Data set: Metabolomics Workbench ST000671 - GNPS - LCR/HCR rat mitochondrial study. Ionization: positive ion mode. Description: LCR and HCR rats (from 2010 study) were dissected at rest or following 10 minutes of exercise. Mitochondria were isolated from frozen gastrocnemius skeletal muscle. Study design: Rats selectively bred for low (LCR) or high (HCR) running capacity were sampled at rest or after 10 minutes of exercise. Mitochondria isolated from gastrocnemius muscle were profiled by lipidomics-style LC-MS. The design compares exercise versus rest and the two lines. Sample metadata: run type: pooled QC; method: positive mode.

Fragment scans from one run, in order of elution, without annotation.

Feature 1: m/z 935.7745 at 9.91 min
m/e:
59.0636,849.6862,850.6494,850.6988,853.7064,935.7735
Height:
6,8,5,66,5,100

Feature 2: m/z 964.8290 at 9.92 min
m/e:
88.0800,88.1145,291.2336,575.5007,653.5477,964.8221
Height:
1,14,1,5,8,100

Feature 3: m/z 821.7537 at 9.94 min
m/e:
521.4500,522.4551,523.4608,524.4753,525.4788,526.4812,547.4675,548.4697,549.4849,550.4868,574.4919,576.5003,578.5096,603.5367
Height:
63,60,53,82,53,28,69,97,36,61,30,100,29,26

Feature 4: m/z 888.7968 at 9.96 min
m/e:
88.1141,277.2146,313.2708,339.2880,575.5057,577.5175,589.4791,601.5168,615.4980,853.7139,871.7340,875.6950
Height:
2,1,2,2,4,100,2,1,4,2,16,1

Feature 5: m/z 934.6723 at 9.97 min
m/e:
588.5056,849.6508,849.6907,852.6947,875.6921,876.7052,876.7282,916.8945,926.7091,934.6638
Height:
16,20,100,15,25,15,7,5,26,84

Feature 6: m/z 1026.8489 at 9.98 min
m/e:
100.1108,941.6920,1026.8545
Height:
2,11,100

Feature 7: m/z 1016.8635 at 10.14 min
m/e:
88.1124,88.1185,549.4992,550.4872,573.4962,852.6910,879.7443,999.6451,999.6830,999.7158,1016.8577
Height:
3,4,4,5,5,5,6,5,24,11,100

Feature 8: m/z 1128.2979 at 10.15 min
m/e:
147.0606,221.0876,281.0490,295.1005,341.0144,355.0617,355.0771,415.0340,429.0912,503.0850,503.1110,1111.2714,1128.3092
Height:
3,5,4,3,5,2,15,6,20,1,7,10,100

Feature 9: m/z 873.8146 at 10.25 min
m/e:
261.2222,313.2747,573.4873,574.4922,575.5039,576.5070,577.5195,578.5225,599.5032,600.5067,601.5204,602.5211,838.7356,856.7473
Height:
7,6,28,52,50,89,38,74,50,100,9,17,10,54

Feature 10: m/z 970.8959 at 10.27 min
m/e:
88.1135,89.1178,102.1282,116.1471,601.5070,603.5359,621.2794,671.4562,845.5225,845.5504,875.6182,904.7194,904.7454,905.6264
Height:
100,16,21,4,7,14,5,9,6,7,5,8,5,6

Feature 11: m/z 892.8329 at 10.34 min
m/e:
59.0648,88.0764,88.1140,100.1130,549.4885,575.3769,577.5190,579.5286,591.5169,593.5181,605.5428,827.6581,857.7243,892.8254
Height:
1,1,18,1,1,2,2,2,1,1,1,1,1,100

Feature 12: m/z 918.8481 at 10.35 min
m/e:
88.0774,88.1141,603.5413,612.8860,613.8923,614.8928,615.9009,915.9279,918.8468
Height:
1,39,1,4,53,13,1,1,100

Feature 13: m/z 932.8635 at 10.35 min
m/e:
60.0837,100.1140,101.1183,102.0920,102.1289,932.8597
Height:
1,3,1,1,21,100

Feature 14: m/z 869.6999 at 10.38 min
m/e:
264.2647,587.5962,613.6128,869.6960
Height:
4,10,5,100

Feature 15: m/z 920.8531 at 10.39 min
m/e:
88.1133,102.1286,612.8890,613.8884,614.8957,615.8986,616.9026,917.3809,920.8578
Height:
4,2,1,30,83,100,12,1,24

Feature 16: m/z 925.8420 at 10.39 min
m/e:
287.2372,339.2877,577.5181,578.5212,603.5351,604.5397,623.5008,624.5045,625.5216,626.5223,627.5330,628.5379,652.5415,908.7751
Height:
9,8,11,16,53,100,10,19,15,33,11,21,11,42

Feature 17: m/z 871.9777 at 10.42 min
m/e:
184.0707,262.2519,573.4854,574.4973,575.5067,598.5128,784.6211,854.7222
Height:
7,9,18,100,4,14,46,75

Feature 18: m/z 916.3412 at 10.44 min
m/e:
610.8710,611.8796,612.8854,613.8910,614.8970,916.3383
Height:
6,57,49,20,2,100

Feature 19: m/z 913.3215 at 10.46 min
m/e:
264.2690,339.2927,591.5325,601.5178,603.5295,608.8613,609.8578,610.8687,613.5225,614.6279,625.5164,627.5198,894.8644,913.3192
Height:
22,13,74,27,29,23,34,25,22,20,13,13,82,100

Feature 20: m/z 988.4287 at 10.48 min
m/e:
88.1156,102.1317,905.7618,906.7656,988.4309
Height:
11,5,2,10,100

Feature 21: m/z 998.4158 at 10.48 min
m/e:
88.0797,88.1143,89.1203,100.1130,116.1471
Height:
10,100,22,30,12

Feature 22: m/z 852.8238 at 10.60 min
m/e:
239.2356,523.4697,549.4890,550.4901,551.5001,552.5065,553.5100,577.5179,578.5207,579.5254,580.5374,581.5418,606.5576,607.5594
Height:
2,2,2,5,23,51,55,19,83,100,4,5,3,4

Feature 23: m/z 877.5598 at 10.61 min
m/e:
265.2524,313.2745,575.5023,576.5071,577.5187,578.5229,579.5331,580.5361,603.5345,604.5381,605.5504,606.5537,859.7753,860.7793
Height:
3,1,21,16,100,81,19,14,70,62,3,2,2,4

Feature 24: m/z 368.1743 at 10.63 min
m/e:
259.2484,273.2648
Height:
100,64

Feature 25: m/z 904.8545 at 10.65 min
m/e:
575.5051,577.5150,578.5214,579.5276,601.5200,602.5232,603.5304,604.5394,605.5440,606.5550,607.5593,630.5573,631.5641,887.7965
Height:
4,3,3,3,11,39,65,81,100,32,40,4,8,13

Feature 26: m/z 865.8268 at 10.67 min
m/e:
552.5019,563.5053,564.5051,565.5147,566.5218,577.5202,578.5239,579.5342,580.5380,591.5372,592.5384,605.5444,606.5548,848.7853
Height:
4,15,28,56,99,41,75,5,10,44,100,8,16,3

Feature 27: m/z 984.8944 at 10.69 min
m/e:
100.1120,629.5524,984.8857
Height:
5,3,100

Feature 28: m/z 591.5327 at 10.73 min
m/e:
591.3399,591.4212,591.4464,591.5168,591.5414,591.5732
Height:
20,64,5,53,100,17

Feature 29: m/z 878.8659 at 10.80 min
m/e:
239.2379,265.2541,267.2682,551.5038,577.5198,579.5352,605.5514,607.5656,861.7885
Height:
1,2,1,2,96,93,100,1,3

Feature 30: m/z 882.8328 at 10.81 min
m/e:
552.4894,553.4952,577.5221,578.5322,579.5328,580.5333,581.5415,582.5477,583.5449,605.5535,607.5544,608.5621,609.5673,882.8338
Height:
3,3,11,5,19,21,15,11,4,10,9,19,11,100

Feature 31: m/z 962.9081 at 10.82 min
m/e:
88.1136,100.1135,101.1133,102.1296,674.5167,675.5284,682.5801,738.6628,739.6426,739.6559,927.7775,945.7973,945.8375,962.9048
Height:
2,3,1,16,2,1,1,3,2,3,2,5,2,100

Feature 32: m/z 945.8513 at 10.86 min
m/e:
59.0625,441.3721,575.5062,602.5085,603.5504,604.5463,645.5764,646.5813,648.5876,671.5733,858.7485,872.7745,872.8100,945.8557
Height:
4,5,5,4,5,4,3,8,3,4,21,11,5,100

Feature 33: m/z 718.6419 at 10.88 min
m/e:
184.0758,185.0803,358.9763,369.3550,718.6482
Height:
35,4,8,100,19

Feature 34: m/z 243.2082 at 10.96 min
m/e:
93.0698,122.9432,123.9625,133.0995,243.2060
Height:
4,5,15,15,100

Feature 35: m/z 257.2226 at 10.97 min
m/e:
131.0767,131.0896,154.9294,163.0755,173.1295,214.9526,215.1316,257.2205
Height:
5,14,26,5,60,18,43,100

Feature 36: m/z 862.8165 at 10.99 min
m/e:
561.5191,561.5401,563.5379,565.5135,565.5531,575.5038,577.5201,589.5542,591.5824,603.5314,617.5914,760.6019,845.8013,862.8229
Height:
3,3,48,5,43,14,16,100,9,5,6,4,11,77

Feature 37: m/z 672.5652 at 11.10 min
m/e:
467.3773
Height:
100

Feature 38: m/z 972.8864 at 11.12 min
m/e:
575.5010,577.5206,589.5234,601.5184,603.5325,651.6065,673.6118,675.6046,675.6325,699.6320,701.6599,937.7125,955.8670,972.8904
Height:
3,3,1,4,14,4,25,2,7,1,2,1,4,100

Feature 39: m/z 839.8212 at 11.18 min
m/e:
184.0724,565.5282,565.5523,566.5504,762.4901,762.5199,766.7655,774.5374,774.5701,779.5983,792.5580,822.8071,825.8547,839.8279
Height:
3,2,3,14,2,4,2,2,2,2,6,3,2,100

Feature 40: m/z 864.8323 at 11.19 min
m/e:
549.4850,563.5059,563.5402,565.5540,575.6622,577.5254,579.5286,591.5698,605.5522,619.5966,723.4935,782.5668,847.8027,864.8344
Height:
3,2,23,72,2,13,5,89,7,4,2,6,21,100

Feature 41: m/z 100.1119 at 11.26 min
m/e:
55.0577,83.0878,100.1141
Height:
80,77,100

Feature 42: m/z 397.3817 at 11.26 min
m/e:
119.0869,337.1876
Height:
89,100

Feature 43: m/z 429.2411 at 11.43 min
m/e:
163.1109,165.0919,191.0957,262.9890,371.1602,401.3459,429.2421
Height:
15,52,12,15,23,48,100

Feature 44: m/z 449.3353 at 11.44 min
m/e:
59.0648,306.9254,328.9518,389.0266,449.3369
Height:
36,6,24,13,100

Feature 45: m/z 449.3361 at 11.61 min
m/e:
59.0639,367.0872,367.1508,371.9750,387.0850,388.9310,388.9700,389.0285
Height:
100,20,27,27,7,21,21,21

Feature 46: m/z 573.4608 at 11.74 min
m/e:
415.2540,453.1769,511.2140,573.4605
Height:
21,67,47,100

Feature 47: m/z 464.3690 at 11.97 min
m/e:
74.0983,84.0835,88.1128,181.9847,207.0381,223.0632,299.9302,313.9286,429.0993,431.0912,445.9665,447.1025
Height:
91,12,22,12,25,26,15,23,80,27,27,100

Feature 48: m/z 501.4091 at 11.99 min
m/e:
88.1098,88.1168,102.1331,263.0161,313.2113,320.9167,321.0519,484.3486,501.4104
Height:
3,12,16,17,3,3,16,15,100

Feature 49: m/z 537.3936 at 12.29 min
m/e:
281.0540,282.0509,459.1924,477.1920,504.1095,537.3942
Height:
4,9,1,9,2,100

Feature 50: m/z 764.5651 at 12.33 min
m/e:
88.1157,102.1281,537.4965,579.5336,579.5699,617.1715,623.4981,663.4332,679.4298,764.5728
Height:
1,10,1,17,1,2,1,2,1,100

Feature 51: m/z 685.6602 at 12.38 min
m/e:
440.3763,685.6599
Height:
3,100

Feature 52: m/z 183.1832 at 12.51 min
m/e:
59.0649,84.0828,101.1094,124.1144,141.1017,183.1872
Height:
3,3,2,12,10,100

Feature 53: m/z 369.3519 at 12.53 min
m/e:
81.0757,88.1104,147.1201,161.1324,177.1621,197.1334,229.1957,245.2187,257.2311,309.0059,309.0598,334.2888,352.1756,369.3541
Height:
3,8,4,7,3,3,3,3,7,3,11,3,3,100

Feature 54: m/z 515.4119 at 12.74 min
m/e:
88.1128,329.2145,437.2027,437.2189,455.2162,515.4119
Height:
19,16,9,3,31,100

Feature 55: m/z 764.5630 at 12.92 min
m/e:
60.0822,88.1184,102.1308,579.5253,579.5431,617.1613,764.5739
Height:
2,2,6,6,5,5,100

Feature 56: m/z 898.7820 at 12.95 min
m/e:
577.5088,599.4879,601.5060,601.5355,868.5948,881.7776,898.7787
Height:
11,3,11,17,7,10,100

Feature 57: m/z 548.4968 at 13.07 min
m/e:
88.1141,102.1319,107.0492,149.0608,167.0676,317.1037,419.3505,475.4160,489.2505,489.2681,531.4680,548.5016
Height:
11,4,6,21,3,13,69,82,8,8,6,100

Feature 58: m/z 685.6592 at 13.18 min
m/e:
468.4120,685.6587
Height:
5,100

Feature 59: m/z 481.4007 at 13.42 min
m/e:
88.1126,89.1157,481.4014
Height:
13,9,100

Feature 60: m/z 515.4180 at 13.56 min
m/e:
88.1131,102.1266,143.0162,329.2130,414.2664,455.2128,455.2256,515.4203
Height:
7,4,9,21,5,5,30,100
